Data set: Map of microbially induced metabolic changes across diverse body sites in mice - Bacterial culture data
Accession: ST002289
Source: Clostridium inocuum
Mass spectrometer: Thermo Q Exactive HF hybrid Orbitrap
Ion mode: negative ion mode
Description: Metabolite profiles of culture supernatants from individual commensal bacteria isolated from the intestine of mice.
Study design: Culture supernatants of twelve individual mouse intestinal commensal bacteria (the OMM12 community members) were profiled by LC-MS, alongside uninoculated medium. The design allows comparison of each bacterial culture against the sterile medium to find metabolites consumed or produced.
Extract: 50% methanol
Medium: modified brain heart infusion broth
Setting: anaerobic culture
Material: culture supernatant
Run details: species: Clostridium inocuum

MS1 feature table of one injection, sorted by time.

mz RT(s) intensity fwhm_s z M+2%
168.066 303 1.5e4 8 - -
437.166 303 1.4e4 4 - -
415.181 303 1.1e4 5 - -
336.118 304 1.0e5 4 1 -
249.807 304 3.8e4 15 - -
89.009 304 3.1e4 11 - -
326.090 304 2.6e4 4 - -
375.129 304 2.1e4 5 - -
118.924 304 2.1e4 27 - -
213.888 304 1.4e4 25 - -
353.109 304 1.3e4 4 - -
159.869 304 3.2e4 5 - -
230.012 304 1.8e4 7 - -
187.024 305 7.4e4 5 - -
220.027 305 2.6e4 9 - -
381.084 305 2.5e4 6 - -
201.039 305 1.5e4 6 - -
89.040 306 3.0e4 25 - -
230.066 306 2.1e4 8 - -
375.139 306 1.2e4 5 - -
126.067 307 1.2e4 4 - -
184.072 307 1.0e5 7 1 -
228.098 307 8.9e4 6 1 -
174.040 307 5.0e4 8 - -
159.869 307 3.8e4 3 - -
455.213 307 2.6e4 5 1 -
185.949 308 2.6e4 11 - -
108.935 308 1.5e4 65 - -
322.935 308 1.1e4 18 - -
218.066 309 6.3e4 6 - -
259.815 309 2.0e4 17 - -
324.155 309 1.9e4 6 - -
112.040 309 1.7e4 5 - -
324.932 309 1.1e4 17 - -
159.029 310 7.7e4 6 1 10
255.821 310 6.5e4 18 - -
257.818 310 6.3e4 18 - -
275.102 310 5.3e4 5 1 -
167.836 310 3.3e4 18 - -
186.040 310 1.3e4 10 - -
169.834 310 1.3e4 13 - -
243.134 310 1.2e4 11 - -
200.055 310 4.7e4 8 - -
169.833 310 3.2e4 15 - -
530.236 310 1.7e4 5 - -
136.861 310 1.7e4 27 - -
495.257 310 1.4e4 5 - -
339.064 310 1.4e4 5 - -
171.831 311 1.2e4 16 - -
562.247 312 3.5e4 7 1 -
257.113 312 3.3e4 5 - -
185.949 312 3.3e4 27 - -
89.008 312 2.8e4 6 - -
134.865 313 9.2e4 28 - -
136.862 313 5.7e4 28 - -
259.074 313 3.5e4 6 - -
290.102 313 2.2e4 9 - -
351.092 313 1.6e4 9 - -
188.948 313 9.7e4 75 - -
284.124 313 3.4e4 12 1 -
228.054 313 1.1e4 5 - -
104.928 313 1.1e4 58 - -
157.061 314 7.1e4 5 - -
201.037 314 2.9e4 52 - -
455.213 314 2.3e4 5 - -
182.056 314 1.8e4 5 - -
128.062 314 1.5e4 16 - -
128.008 314 1.5e4 12 - -
260.091 314 1.1e4 5 - -
262.038 316 1.9e4 5 - -
185.027 316 1.3e4 9 - -
575.200 316 1.2e4 5 - -
110.035 316 1.1e4 92 - -
231.097 317 9.9e4 7 1 -
222.043 317 4.6e4 6 - -
310.064 317 3.6e4 10 1 -
111.008 317 2.8e4 5 - -
310.118 317 1.4e4 4 - -
176.056 318 5.8e4 6 - -
85.029 318 4.9e4 5 - -
192.944 318 1.8e4 41 - -
227.048 318 1.4e4 4 - -
278.069 318 1.4e4 5 - -
185.844 319 2.5e4 8 - -
160.841 319 1.1e5 27 - -
225.061 319 5.0e4 8 - -
164.835 319 3.1e4 23 - -
356.145 319 2.2e4 6 - -
101.024 319 2.2e4 16 - -
136.894 319 2.0e4 45 - -
215.032 319 1.9e4 9 - -
187.860 319 1.4e4 18 - -
179.055 320 9.0e4 9 1 -
226.801 320 6.7e4 30 - -
254.066 320 4.0e4 6 1 -
92.929 320 3.1e4 54 - -
263.102 320 2.1e4 7 - -
269.086 320 1.7e4 8 - -
320.074 321 4.8e4 67 1 37
226.035 321 3.5e4 8 - -
374.129 321 3.1e4 50 1 -
113.024 321 1.5e4 11 - -
190.949 322 4.8e4 44 - -
356.254 322 4.6e4 4 - -
164.057 322 3.9e4 5 - -
146.982 322 2.8e4 58 - -
89.009 322 2.5e4 17 - -
270.941 322 1.7e4 49 - -
277.082 322 1.1e4 4 - -
625.300 323 4.8e4 5 1 -
135.026 324 2.0e4 9 - -
227.066 324 1.4e4 5 - -
264.071 324 1.3e4 9 - -
157.013 324 1.3e4 5 - -
114.024 324 1.1e4 9 - -
273.108 325 9.3e4 5 1 -
217.082 325 2.8e4 5 - -
372.155 325 1.6e4 5 - -
299.098 325 1.5e4 5 - -
196.072 325 6.8e4 5 - -
291.097 325 2.5e4 6 1 -
282.069 325 2.2e4 5 - -
250.059 325 2.1e4 5 - -
260.087 325 1.9e4 5 1 -
304.113 325 1.5e4 5 - -
229.118 325 1.2e4 7 - -
345.092 327 7.0e4 5 1 -
171.040 327 5.6e4 11 - -
269.038 327 3.7e4 6 - -
560.234 327 1.8e4 4 - -
463.179 327 1.2e4 5 - -
90.933 328 9.0e4 56 - -
148.918 328 7.5e4 57 - -
118.050 328 3.0e4 6 - -
161.056 328 2.9e4 5 - -
505.192 328 1.7e4 8 1 -
629.265 328 1.7e4 4 1 -
225.087 328 4.0e4 32 1 -
344.145 328 1.9e4 5 - -
182.810 328 1.2e4 8 - -
176.816 329 1.1e5 8 - -
162.838 329 1.1e5 26 - -
224.762 329 8.7e4 4 - -
268.752 329 8.4e4 7 - -
199.071 329 7.2e4 6 1 -
220.766 329 4.9e4 5 - -
183.847 329 4.7e4 11 - -
204.790 329 3.8e4 4 - -
272.748 329 3.5e4 7 - -
180.813 329 3.4e4 8 - -
206.789 329 3.1e4 5 - -
185.844 329 2.7e4 7 - -
208.786 329 2.4e4 4 - -
226.760 329 1.7e4 4 - -
148.903 329 1.4e4 7 - -
146.906 329 1.3e4 5 - -
227.797 329 1.3e4 5 - -
250.738 329 1.1e4 3 - -
274.055 330 1.1e5 7 1 -
305.080 330 6.3e4 5 1 -
180.812 330 3.7e4 8 - -
328.150 330 2.9e4 7 - -
102.933 330 2.3e4 58 - -
296.037 330 1.3e4 5 - -
265.043 331 6.1e4 5 1 -
208.027 331 1.5e4 8 - -
239.139 331 1.3e4 5 - -
385.012 331 1.2e4 5 - -
387.010 331 1.1e4 6 - -
290.102 332 1.9e4 8 - -
222.043 332 7.2e4 5 1 -
341.063 332 3.0e4 6 - -
416.166 332 1.2e4 5 - -
368.082 332 1.2e4 7 - -
364.069 332 1.2e4 5 - -
184.108 333 5.1e4 4 - -
331.103 333 4.9e4 36 - -
390.102 333 3.9e4 5 1 -
139.984 333 2.3e4 5 - -
287.123 333 2.1e4 6 - -
89.040 333 2.1e4 38 - -
419.079 333 1.6e4 6 - -
395.118 333 1.4e4 6 - -
194.923 334 7.5e4 52 - -
284.098 334 3.0e4 72 - -
324.080 334 2.4e4 5 - -
270.145 334 2.1e4 6 - -
526.232 334 2.0e4 5 - -
388.171 334 1.8e4 4 - -
566.281 334 1.5e4 4 - -
269.124 334 1.2e4 5 - -
432.028 334 1.1e4 40 - -
174.040 335 1.0e5 5 1 -
196.072 335 9.0e4 5 1 -
282.069 335 3.7e4 5 - -
250.059 335 2.7e4 5 - -
299.098 335 2.2e4 5 - -
311.157 335 2.2e4 4 - -
304.114 335 2.0e4 5 - -
260.087 335 1.6e4 5 - -
194.996 335 4.7e4 4 - -
125.035 335 1.5e4 5 - -
204.050 335 1.3e4 6 - -
342.238 336 1.1e5 7 1 -
375.139 337 1.2e4 20 - -
128.932 338 7.6e4 5 - -
259.092 338 2.9e4 5 - -
82.946 338 1.6e4 4 - -
453.197 338 1.1e4 4 - -
190.017 340 1.0e5 5 - -
291.097 340 4.1e4 6 - -
227.077 340 3.9e4 5 1 -
140.985 340 2.8e4 66 - -
112.040 340 2.3e4 6 - -
263.139 341 1.5e4 4 - -
160.024 341 1.1e4 9 - -
188.056 341 4.7e4 5 - -
227.048 341 4.2e4 4 - -
331.106 342 9.5e4 9 - -
180.876 342 7.6e4 18 1 43
173.056 342 5.1e4 8 - -
425.239 342 3.0e4 5 1 -
263.102 342 2.7e4 5 1 -
257.113 342 2.3e4 7 - -
316.113 342 1.5e4 5 - -
273.144 342 1.3e4 8 - -
327.092 342 1.2e4 14 - -
275.069 343 1.3e4 5 - -
182.074 344 2.1e4 15 - -
179.883 344 1.6e4 17 - -
266.087 345 9.7e4 13 1 -
331.107 345 9.2e4 31 1 -
217.047 345 4.8e4 14 1 28
271.102 345 3.3e4 11 - -
227.076 345 3.3e4 13 - -
260.915 345 3.1e4 72 - -
157.870 345 3.0e4 20 - -
328.150 345 2.8e4 6 - -
228.797 345 2.8e4 37 - -
152.057 345 1.8e4 8 - -
124.001 345 1.4e4 31 - -
179.879 345 1.4e4 14 - -
112.051 346 3.3e4 5 - -
204.050 346 2.5e4 6 - -
185.949 346 1.5e4 8 - -
124.062 346 1.1e4 8 - -
166.053 347 5.8e4 73 - -
113.035 347 4.7e4 7 - -
269.086 347 3.5e4 17 - -
162.066 347 3.2e4 39 - -
197.006 347 2.2e4 18 - -
225.012 347 1.7e4 6 - -
328.223 348 1.1e5 6 1 -
459.317 348 5.8e4 4 - -
372.114 348 3.6e4 16 1 -
411.233 348 3.4e4 4 - -
261.108 348 2.6e4 6 - -
287.113 348 2.5e4 5 - -
365.129 348 2.4e4 4 - -
339.152 348 2.3e4 4 - -
336.152 348 2.3e4 4 - -
341.168 348 2.0e4 4 - -
514.260 348 1.9e4 4 - -
331.079 348 1.9e4 4 - -
313.116 348 1.8e4 5 - -
234.938 348 1.8e4 14 - -
295.140 348 1.4e4 5 - -
314.171 349 7.9e4 4 1 -
374.207 349 4.2e4 23 1 -
265.131 349 3.5e4 4 - -
329.079 349 3.5e4 5 - -
230.152 349 2.0e4 5 - -
159.040 349 1.2e4 11 - -
134.865 350 1.0e5 36 - -
425.239 350 7.6e4 5 1 -
438.111 350 7.2e4 5 1 -
144.967 350 2.2e4 17 - -
136.861 350 1.9e4 34 - -
198.076 350 1.4e4 6 - -
269.149 350 1.3e4 5 - -
260.039 350 1.2e4 6 - -
137.986 350 1.2e4 6 - -
426.234 350 1.2e4 6 - -
217.082 351 5.5e4 5 - -
328.186 351 3.4e4 5 - -
158.045 351 1.3e4 8 - -
234.002 351 1.3e4 5 - -
297.971 351 1.2e4 5 - -
133.015 352 5.7e4 5 - -
189.051 352 4.4e4 5 - -
286.016 352 3.8e4 5 - -
151.038 352 3.7e4 5 - -
295.971 352 3.4e4 5 - -
196.047 352 3.2e4 5 - -
186.018 352 1.9e4 5 - -
249.966 352 1.7e4 5 - -
363.958 352 1.6e4 5 - -
163.060 353 3.2e4 109 - -
227.077 353 2.9e4 5 - -
376.222 353 1.9e4 4 - -
171.986 353 1.4e4 13 - -
333.129 353 1.1e4 8 - -
257.113 353 8.2e4 6 1 -
232.938 353 6.2e4 20 - -
261.126 353 2.2e4 5 - -
101.980 353 1.9e4 31 - -
187.071 353 1.9e4 8 - -
316.165 353 1.5e4 4 - -
429.160 354 1.9e4 6 - -
199.021 356 3.6e4 26 - -
98.971 356 2.9e4 47 - -
94.995 356 1.6e4 4 - -
189.931 356 3.2e4 37 - -
127.001 356 3.1e4 15 - -
145.941 356 2.0e4 32 - -
178.919 356 1.6e4 23 - -
338.857 356 1.5e4 26 - -
300.925 356 1.5e4 17 - -
215.066 357 3.2e4 6 - -
144.959 357 2.9e4 24 - -
612.286 357 2.3e4 4 - -
295.140 358 1.0e5 5 1 -
471.259 358 8.8e4 5 1 -
334.150 358 6.0e4 5 1 -
337.150 358 3.5e4 5 - -
339.166 358 3.3e4 6 1 -
285.111 358 1.9e4 5 - -
342.129 358 1.5e4 5 - -
269.130 358 1.2e4 3 - -
170.870 358 1.2e4 25 - -
185.949 359 2.8e4 21 - -
129.019 360 7.1e4 5 - -
516.181 360 4.1e4 6 1 -
262.092 360 2.5e4 5 - -
228.061 360 5.9e4 5 1 -
173.008 360 4.5e4 5 - -
336.857 360 4.5e4 19 - -
669.395 360 3.9e4 6 1 -
225.060 360 3.5e4 8 - -
430.027 360 3.4e4 26 1 -
85.029 360 2.1e4 5 - -
186.113 360 2.0e4 10 - -
256.935 360 1.8e4 26 - -
174.001 360 1.6e4 14 - -
243.097 360 1.4e4 8 - -
498.015 360 1.2e4 23 - -
194.990 360 1.2e4 5 - -
136.862 361 6.4e4 36 - -
296.064 361 1.2e4 32 - -
180.899 362 7.4e4 23 - -
229.118 362 4.2e4 6 - -
465.158 362 3.6e4 5 1 -
182.896 362 2.3e4 21 - -
277.154 363 5.8e4 5 1 -
136.909 363 3.6e4 27 - -
240.910 363 2.0e4 23 - -
104.035 363 1.9e4 7 - -
147.040 363 1.1e4 7 - -
235.925 363 5.7e4 38 - -
191.931 363 4.9e4 29 - -
129.016 363 3.9e4 15 - -
226.799 363 2.9e4 47 - -
453.233 364 8.9e4 7 1 -
201.037 364 4.0e4 12 - -
253.082 364 2.1e4 14 - -
259.056 364 1.4e4 8 - -
314.207 365 5.5e4 5 1 -
475.179 365 4.0e4 5 1 -
206.996 365 3.0e4 5 - -
360.194 365 2.4e4 5 - -
147.938 365 2.2e4 28 - -
112.963 366 1.9e4 7 - -
491.153 366 1.4e4 5 - -
475.215 366 1.2e4 11 - -
340.222 366 1.1e5 14 1 -
327.063 366 3.0e4 5 - -
396.212 366 1.7e4 4 - -
379.087 366 1.5e4 4 - -
339.152 366 1.4e4 3 - -
100.953 366 1.4e4 24 - -
258.097 366 1.3e4 13 - -
144.943 367 6.7e4 23 - -
311.100 367 4.4e4 4 - -
191.928 367 3.4e4 29 - -
112.963 368 2.5e4 13 - -
299.097 368 1.8e4 7 - -
118.930 368 1.5e4 14 - -
503.285 369 7.2e4 6 1 -
172.985 369 2.3e4 14 - -
302.149 369 2.2e4 4 - -
259.128 369 1.2e4 13 - -
229.045 369 4.3e4 5 - -
293.149 369 2.7e4 4 - -
188.932 370 1.1e5 28 - -
242.077 370 2.9e4 4 - -
274.888 370 2.3e4 13 - -
342.875 371 6.7e4 18 1 10
358.179 371 5.7e4 20 - -
150.055 371 3.7e4 15 - -
247.111 371 3.3e4 4 - -
